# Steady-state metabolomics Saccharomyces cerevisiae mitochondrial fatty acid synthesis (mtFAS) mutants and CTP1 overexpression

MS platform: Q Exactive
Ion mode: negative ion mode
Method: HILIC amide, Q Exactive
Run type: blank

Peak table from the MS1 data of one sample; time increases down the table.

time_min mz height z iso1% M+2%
2.29 198.086 8.3e5 - - -
2.30 214.110 4.0e6 - - -
2.30 255.100 3.9e6 - - -
2.30 254.116 3.8e6 - - -
2.30 293.127 3.8e6 - - -
2.30 226.110 3.7e6 - - -
2.30 240.100 3.6e6 - - -
2.30 276.100 3.6e6 - - -
2.30 250.085 3.6e6 - - -
2.30 249.089 3.5e6 - - -
2.30 305.127 3.5e6 - - -
2.30 222.079 3.4e6 - - -
2.30 226.074 3.3e6 - - -
2.30 197.058 3.3e6 - - -
2.30 291.111 3.2e6 - - -
2.30 269.116 3.1e6 - - -
2.30 215.105 3.1e6 - - -
2.30 208.063 3.1e6 - - -
2.30 317.127 3.0e6 - - -
2.30 253.121 3.0e6 - - -
2.30 236.094 2.9e6 - - -
2.30 292.132 2.9e6 - - -
2.30 241.121 2.9e6 - - -
2.30 303.111 2.8e6 - - -
2.30 268.095 2.8e6 - - -
2.30 332.138 2.7e6 - - -
2.30 235.074 2.7e6 - - -
2.30 277.095 2.5e6 - - -
2.30 280.132 2.5e6 - - -
2.30 262.085 2.5e6 - - -
2.30 187.099 2.3e6 - - -
2.30 227.069 2.3e6 - - -
2.30 294.111 2.3e6 - - -
2.30 257.116 2.3e6 - - -
2.30 290.116 2.3e6 - - -
2.30 202.110 2.2e6 - - -
2.30 267.100 2.2e6 - - -
2.30 319.142 2.2e6 - - -
2.30 296.126 2.2e6 - - -
2.30 238.110 2.2e6 - - -
2.30 239.069 2.2e6 - - -
2.30 331.142 2.2e6 - - -
2.30 218.105 2.1e6 - - -
2.30 318.122 2.1e6 - - -
2.30 185.058 2.1e6 - - -
2.30 226.085 2.1e6 - - -
2.30 268.132 2.1e6 - - -
2.30 344.138 2.1e6 - - -
2.30 173.058 2.1e6 - - -
2.30 175.099 2.0e6 - - -
2.30 221.058 2.0e6 - - -
2.30 209.058 1.9e6 - - -
2.30 307.142 1.9e6 - - -
2.30 186.086 1.9e6 - - -
2.30 265.121 1.9e6 - - -
2.30 229.121 1.8e6 - - -
2.30 346.153 1.8e6 - - -
2.30 228.100 1.8e6 - - -
2.30 306.111 1.7e6 - - -
2.30 134.047 1.7e6 - - -
2.30 265.084 1.7e6 - - -
2.30 288.100 1.7e6 - - -
2.30 281.127 1.7e6 - - -
2.30 294.147 1.7e6 - - -
2.30 358.153 1.6e6 - - -
2.30 211.082 1.6e6 - - -
2.30 333.121 1.6e6 - - -
2.30 304.132 1.6e6 - - -
2.30 292.095 1.6e6 - - -
2.30 194.047 1.6e6 - - -
2.30 270.111 1.6e6 - - -
2.30 163.099 1.6e6 - - -
2.30 308.126 1.6e6 - - -
2.30 321.158 1.6e6 - - -
2.30 356.138 1.6e6 - - -
2.30 224.058 1.5e6 - - -
2.30 236.069 1.5e6 - - -
2.30 321.122 1.5e6 - - -
2.30 295.143 1.5e6 - - -
2.30 277.121 1.5e6 - - -
2.30 315.111 1.5e6 - - -
2.30 261.089 1.5e6 - - -
2.30 330.122 1.4e6 - - -
2.30 168.057 1.4e6 - - -
2.30 256.095 1.4e6 - - -
2.30 284.126 1.4e6 - - -
2.30 160.088 1.3e6 - - -
2.30 335.137 1.3e6 - - -
2.30 274.084 1.3e6 - - -
2.30 242.116 1.3e6 - - -
2.30 306.122 1.3e6 - - -
2.30 329.127 1.3e6 - - -
2.30 320.127 1.3e6 - - -
2.30 310.142 1.3e6 - - -
2.30 245.115 1.2e6 - - -
2.30 323.137 1.2e6 - - -
2.30 214.085 1.2e6 - - -
2.30 295.106 1.2e6 - - -
2.30 304.106 1.2e6 - - -
2.30 357.133 1.2e6 - - -
2.30 265.095 1.2e6 - - -
2.30 282.147 1.2e6 - - -
2.30 255.136 1.2e6 - - -
2.30 254.080 1.2e6 - - -
2.30 320.137 1.1e6 - - -
2.30 256.132 1.1e6 - - -
2.30 275.105 1.1e6 - - -
2.30 220.063 1.1e6 - - -
2.30 362.148 1.1e6 - - -
2.30 306.147 1.1e6 - - -
2.30 319.106 1.1e6 - - -
2.30 298.142 1.1e6 - - -
2.30 267.136 1.1e6 - - -
2.30 373.164 1.0e6 - - -
2.30 278.079 1.0e6 - - -
2.30 334.153 9.9e5 - - -
2.30 137.084 9.8e5 - - -
2.30 283.131 9.8e5 - - -
2.30 203.105 9.8e5 - - -
2.30 250.110 9.6e5 - - -
2.30 302.116 9.4e5 - - -
2.30 132.032 9.4e5 - - -
2.30 201.053 9.1e5 - - -
2.30 298.106 8.9e5 - - -
2.30 301.095 8.9e5 - - -
2.30 269.079 8.8e5 - - -
2.30 360.132 8.7e5 - - -
2.30 215.077 8.7e5 - - -
2.30 343.142 8.6e5 - - -
2.30 203.077 8.2e5 - - -
2.30 112.986 8.0e5 - - -
2.30 144.021 4.0e6 - - -
2.30 168.032 2.5e6 - - -
2.30 101.000 2.3e6 - - -
2.30 175.026 2.1e6 - - -
2.30 180.032 2.0e6 - - -
2.30 140.026 1.7e6 - - -
2.30 137.987 1.5e6 - - -
2.30 128.013 1.4e6 - - -
2.30 107.013 1.4e6 - - -
2.30 129.021 1.3e6 - - -
2.30 163.026 1.3e6 - - -
2.30 92.029 1.2e6 - - -
2.30 206.047 1.2e6 - - -
2.30 170.036 1.1e6 - - -
2.30 93.013 1.0e6 - - -
2.30 89.018 1.0e6 - - -
2.30 145.028 9.5e5 - - -
2.31 248.069 9.9e5 - - -
2.31 123.040 9.1e5 - - -
2.31 147.020 8.4e5 - - -
2.31 114.010 2.3e6 - - -
2.31 157.016 1.5e6 - - -
2.31 151.026 1.3e6 - - -
2.31 207.042 1.1e6 - - -
2.31 125.000 9.1e5 - - -
2.32 108.040 4.0e6 - - -
2.32 122.056 2.5e6 - - -
2.32 198.042 2.3e6 - - -
2.32 145.040 1.5e6 - - -
2.32 120.061 1.4e6 - - -
2.32 117.029 1.2e6 - - -
2.32 191.013 1.1e6 - - -
2.32 114.935 8.6e5 - - -
2.33 199.099 2.4e6 - - -
2.33 101.061 2.2e6 - - -
2.33 149.083 1.9e6 - - -
2.33 240.108 7.9e5 - - -
2.33 240.125 7.8e5 - - -
2.33 297.134 1.4e6 - - -
2.33 190.110 1.1e6 - - -
2.33 115.077 1.0e6 - - -
2.33 171.103 9.7e5 - - -
2.33 172.088 8.2e5 - - -
2.34 134.048 9.3e5 - - -
2.34 312.121 7.7e5 - - -
2.34 81.046 4.0e6 - - -
2.35 129.034 2.1e6 - - -
2.35 147.044 9.5e5 - - -
2.35 174.087 9.0e5 - - -
2.35 152.003 7.8e5 - - -
2.36 103.018 1.2e6 - - -
2.36 176.998 2.6e6 - - -
2.36 216.909 1.8e6 - - -
2.36 124.056 7.9e5 - - -
2.37 207.052 9.3e5 - - -
2.37 196.885 2.9e6 - - -
2.37 136.892 2.9e6 - - -
2.37 232.883 9.6e5 - - -
2.39 503.162 1.4e6 - - -
2.39 98.956 2.5e6 - - -
2.40 194.928 2.5e6 - - -
2.40 82.041 4.0e6 - - -
2.40 125.036 3.4e6 - - -
2.40 113.036 1.7e6 - - -
2.40 86.025 1.3e6 - - -
2.40 167.046 1.1e6 - - -
2.40 194.057 9.9e5 - - -
2.40 155.047 9.7e5 - - -
2.40 100.004 7.9e5 - - -
2.40 129.034 1.1e6 - - -
2.42 136.892 3.4e6 - - -
2.42 179.883 3.1e6 - - -
2.42 196.886 2.5e6 - - -
2.42 103.018 9.3e5 - - -
2.47 82.030 3.2e6 - - -
2.47 101.000 1.3e6 - - -
2.47 192.042 8.5e5 - - -
2.47 94.005 1.4e6 - - -
2.47 126.020 9.9e5 - - -
2.47 221.068 9.3e5 - - -
2.47 139.015 8.8e5 - - -
2.47 124.041 8.8e5 - - -
2.49 82.041 3.9e6 - - -
2.49 103.018 1.3e6 - - -
2.50 126.031 1.1e6 - - -
2.51 196.885 2.3e6 - - -
2.52 139.052 2.5e6 - - -
2.52 193.073 1.8e6 - - -
2.52 163.052 1.5e6 - - -
2.52 112.041 1.0e6 - - -
2.52 168.078 8.5e5 - - -
2.52 178.062 3.3e6 - - -
2.52 152.047 2.8e6 - - -
2.52 140.047 1.4e6 - - -
2.53 135.971 1.4e6 - - -
2.55 141.067 9.8e5 - - -
2.55 96.046 8.8e5 - - -
2.56 81.046 4.0e6 - - -
2.56 108.046 9.5e5 - - -
2.57 136.892 3.2e6 - - -
2.57 122.025 1.5e6 - - -
2.57 75.009 1.2e6 - - -
2.57 100.004 8.3e5 - - -
2.60 191.058 4.0e6 - - -
2.60 176.047 3.4e6 - - -
2.60 149.036 2.8e6 - - -
2.60 174.031 1.9e6 - - -
2.60 180.042 1.5e6 - - -
2.60 149.055 1.5e6 - - -
2.60 153.031 1.4e6 - - -
2.60 204.053 1.2e6 - - -
2.60 137.072 1.2e6 - - -
2.60 141.031 9.5e5 - - -
2.60 147.020 9.3e5 - - -
2.60 206.057 8.8e5 - - -
2.60 210.042 8.7e5 - - -
2.60 175.051 8.1e5 - - -
2.60 217.073 2.4e6 - - -
2.60 94.030 2.1e6 - - -
2.60 110.025 1.7e6 - - -
2.60 165.067 1.1e6 - - -
2.60 153.067 8.2e5 - - -
2.63 124.015 2.9e6 - - -
2.63 133.016 1.6e6 - - -
2.63 114.010 1.5e6 - - -
2.63 157.016 8.8e5 - - -
2.63 131.013 7.8e5 - - -
2.63 134.000 7.8e5 - - -
2.63 128.013 9.5e5 - - -
2.64 107.013 8.7e5 - - -
2.64 190.062 2.6e6 - - -
2.64 219.089 2.0e6 - - -
2.64 231.089 1.6e6 - - -
2.64 192.078 1.6e6 - - -
2.64 229.073 1.6e6 - - -
2.64 227.094 1.6e6 - - -
2.64 283.095 1.3e6 - - -
2.64 202.062 1.3e6 - - -
2.64 270.100 1.1e6 - - -
2.64 297.110 1.0e6 - - -
2.64 192.042 9.7e5 - - -
2.64 299.126 8.7e5 - - -
2.64 266.105 8.6e5 - - -
2.64 243.089 8.5e5 - - -
2.64 166.062 2.7e6 - - -
2.64 179.058 2.5e6 - - -
2.64 151.052 2.5e6 - - -
2.64 232.084 2.3e6 - - -
2.64 218.068 2.0e6 - - -
2.64 180.078 1.9e6 - - -
2.64 215.058 1.6e6 - - -
2.64 188.083 1.6e6 - - -
2.64 256.084 1.4e6 - - -
2.64 111.057 1.1e6 - - -
2.64 233.104 1.0e6 - - -
2.64 159.057 9.8e5 - - -
2.64 192.089 9.6e5 - - -
2.64 260.115 7.7e5 - - -
2.65 184.071 1.1e6 - - -
2.65 145.028 8.6e5 - - -
2.65 106.018 8.3e5 - - -
2.65 109.005 8.1e5 - - -
2.65 147.044 8.1e5 - - -
2.65 129.034 2.6e6 - - -
2.66 164.083 2.6e6 - - -
2.66 149.072 1.2e6 - - -
2.66 221.104 1.1e6 - - -
2.68 134.047 8.8e5 - - -
2.69 136.056 9.5e5 - - -
2.69 205.109 8.4e5 - - -
2.69 206.105 7.9e5 - - -
2.69 130.046 3.6e6 - - -
2.69 133.060 2.8e6 - - -
2.69 142.016 9.6e5 - - -
2.70 229.109 8.1e5 - - -
2.70 250.110 7.9e5 - - -
2.71 137.060 8.1e5 - - -
2.71 91.034 2.6e6 - - -
2.71 127.052 1.4e6 - - -
2.71 98.036 1.2e6 - - -
2.74 163.071 8.6e5 - - -
2.74 198.067 8.5e5 - - -
2.74 272.115 8.0e5 - - -
2.75 191.094 3.3e6 - - -
2.75 212.058 3.1e6 - - -
2.75 165.078 3.0e6 - - -
2.75 242.105 2.8e6 - - -
2.75 267.100 2.6e6 - - -
2.75 149.083 2.4e6 - - -
2.75 151.063 2.3e6 - - -
2.75 230.068 2.1e6 - - -
2.75 239.069 2.0e6 - - -
2.75 244.084 2.0e6 - - -
2.75 238.074 1.8e6 - - -
2.75 123.068 1.6e6 - - -
2.75 252.090 1.5e6 - - -
2.75 216.053 1.5e6 - - -
2.75 188.047 1.5e6 - - -
2.75 209.058 1.4e6 - - -
2.75 179.094 1.4e6 - - -
2.75 256.120 1.3e6 - - -
2.75 242.068 1.2e6 - - -
2.75 152.083 1.2e6 - - -
2.75 112.052 1.1e6 - - -
2.75 107.062 1.1e6 - - -
2.75 90.035 1.0e6 - - -
2.75 320.126 9.6e5 - - -
2.75 125.055 9.4e5 - - -
2.75 228.125 9.1e5 - - -
2.75 310.142 9.0e5 - - -
2.75 228.053 9.0e5 - - -
2.75 268.084 7.8e5 - - -
2.75 322.142 7.8e5 - - -
2.75 245.079 7.7e5 - - -
2.75 110.044 1.8e6 - - -
2.75 93.046 1.8e6 - - -
2.75 154.062 1.5e6 - - -
2.75 220.084 1.3e6 - - -
2.75 201.042 1.3e6 - - -
2.75 190.110 1.0e6 - - -
2.75 213.097 9.8e5 - - -
2.75 159.057 8.9e5 - - -
2.75 148.088 7.8e5 - - -
2.75 133.045 7.8e5 - - -
2.76 117.046 3.3e6 - - -
2.76 90.013 1.6e6 - - -
2.76 117.029 1.2e6 - - -
2.76 120.033 1.1e6 - - -
2.76 90.018 8.3e5 - - -
2.76 184.027 8.1e5 - - -
2.76 121.028 3.3e6 - - -
2.76 156.032 1.8e6 - - -
2.76 109.005 1.2e6 - - -
2.76 128.026 1.1e6 - - -
2.76 131.013 8.8e5 - - -
2.76 93.013 8.2e5 - - -
2.77 124.015 2.9e6 - - -
2.77 145.016 2.3e6 - - -
2.77 103.018 1.8e6 - - -
2.77 130.029 1.6e6 - - -
2.77 176.066 1.2e6 - - -
2.77 169.040 1.0e6 - - -
2.77 128.013 9.4e5 - - -
2.77 225.053 9.2e5 - - -
2.77 347.137 8.3e5 - - -
2.78 172.071 2.9e6 - - -
2.78 344.138 1.2e6 - - -
2.79 255.100 4.0e6 - - -
2.79 253.084 3.1e6 - - -
2.79 176.083 3.1e6 - - -
2.79 175.099 2.4e6 - - -
2.79 305.127 2.1e6 - - -
2.79 290.116 2.1e6 - - -
2.79 308.126 1.7e6 - - -
2.79 271.095 1.6e6 - - -
2.79 331.142 1.4e6 - - -
2.79 292.095 1.3e6 - - -
2.79 225.078 1.3e6 - - -
2.79 332.137 1.3e6 - - -
2.79 147.076 1.3e6 - - -
2.79 259.095 1.3e6 - - -
2.79 211.082 1.1e6 - - -
2.79 293.116 1.1e6 - - -
2.79 267.111 1.0e6 - - -
2.79 259.131 1.0e6 - - -
2.79 310.106 9.3e5 - - -
2.79 207.068 9.3e5 - - -
2.79 337.153 8.9e5 - - -
2.79 304.131 8.5e5 - - -
